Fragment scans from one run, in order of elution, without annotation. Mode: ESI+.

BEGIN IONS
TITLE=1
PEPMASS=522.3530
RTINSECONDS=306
86.068 4
104.081 21
124.976 5
184.054 100
185.058 6
339.280 3
433.287 4
504.341 5
522.353 18
END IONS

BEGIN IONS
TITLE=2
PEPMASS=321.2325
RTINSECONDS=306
95.059 5
107.060 4
109.039 9
111.055 4
123.055 48
124.058 3
135.056 7
149.075 4
179.123 100
180.126 11
265.166 24
266.169 4
303.222 3
321.233 26
END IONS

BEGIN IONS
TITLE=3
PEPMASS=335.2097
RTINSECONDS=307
97.036 2
103.028 1
105.044 1
107.059 1
109.075 1
115.029 1
135.058 1
149.039 2
165.108 1
169.035 1
179.050 1
179.123 1
197.105 1
207.082 27
208.085 3
225.067 1
241.067 1
242.068 1
243.097 1
245.055 1
245.098 1
259.071 1
333.196 2
335.209 100
END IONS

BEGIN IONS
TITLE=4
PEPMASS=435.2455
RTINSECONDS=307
86.068 5
95.059 7
98.958 18
104.081 8
105.043 7
107.058 6
109.075 10
122.072 5
123.090 4
133.077 4
154.989 22
161.113 4
163.130 3
184.054 22
223.048 5
241.060 13
245.211 5
259.072 18
263.221 8
335.207 7
337.265 28
338.264 6
351.177 41
352.174 5
369.186 100
370.189 16
387.199 6
433.284 7
END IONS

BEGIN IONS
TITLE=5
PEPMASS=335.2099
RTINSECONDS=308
107.058 2
109.072 1
111.022 1
111.054 1
121.076 2
123.093 1
124.976 1
135.055 1
149.038 1
161.119 1
207.082 29
208.083 3
219.055 1
223.048 2
227.094 1
232.199 1
241.062 2
259.077 1
263.066 1
333.175 2
335.209 100
END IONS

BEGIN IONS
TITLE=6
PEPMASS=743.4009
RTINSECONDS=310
97.074 4
109.075 3
125.071 12
171.082 11
184.054 7
189.094 12
227.113 10
239.221 5
277.202 3
313.264 8
483.365 100
484.369 33
485.371 7
489.346 3
END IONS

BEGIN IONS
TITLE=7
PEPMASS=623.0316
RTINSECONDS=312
287.935 4
331.945 9
351.951 7
393.965 17
413.971 9
415.966 9
455.982 13
457.978 4
475.989 16
477.985 28
540.004 77
541.008 8
558.014 25
623.032 100
END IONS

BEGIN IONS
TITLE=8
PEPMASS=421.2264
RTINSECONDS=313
86.068 3
95.021 2
95.060 4
107.060 2
133.078 4
145.080 2
146.960 41
157.082 4
179.123 3
184.056 9
194.065 2
197.079 3
203.027 8
217.101 3
221.038 30
253.184 3
295.194 3
316.206 2
321.133 63
322.135 8
333.160 2
337.198 5
351.180 6
407.290 2
419.207 3
419.274 3
421.226 100
END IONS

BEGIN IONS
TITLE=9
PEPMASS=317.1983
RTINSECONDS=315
105.044 3
130.976 3
145.081 4
164.130 3
189.113 4
269.087 3
317.198 100
END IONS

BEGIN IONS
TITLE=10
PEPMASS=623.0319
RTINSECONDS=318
289.931 5
329.950 4
331.944 8
351.949 7
353.947 5
393.964 17
395.959 4
413.969 10
415.966 11
455.985 13
457.979 5
475.991 17
477.985 29
540.005 83
541.005 9
558.015 27
623.032 100
END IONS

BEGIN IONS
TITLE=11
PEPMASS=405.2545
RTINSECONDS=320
95.056 10
123.093 5
131.064 8
135.095 5
145.079 7
184.057 7
195.096 8
199.133 5
221.115 7
223.050 14
225.026 8
229.061 5
237.147 6
239.121 6
245.135 6
267.195 6
299.049 5
341.199 100
342.201 15
351.179 5
361.277 5
369.188 7
373.226 22
374.229 6
379.293 6
389.277 7
403.274 41
405.256 21
END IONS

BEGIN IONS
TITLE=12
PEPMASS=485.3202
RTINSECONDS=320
84.052 2
118.062 3
130.061 3
157.081 3
184.053 4
222.117 2
327.219 46
328.225 8
341.196 2
356.223 4
465.294 5
467.306 1
469.288 2
482.261 1
482.295 5
483.303 37
485.320 100
END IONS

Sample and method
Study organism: Several mushrooms species
Mass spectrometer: impact HD
This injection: extract: methanol; material: mushroom fruiting body tissue; setting: wild collected, mushroom festival, rural
Study: Mount Pisgah Mushrooms 2019 Samples
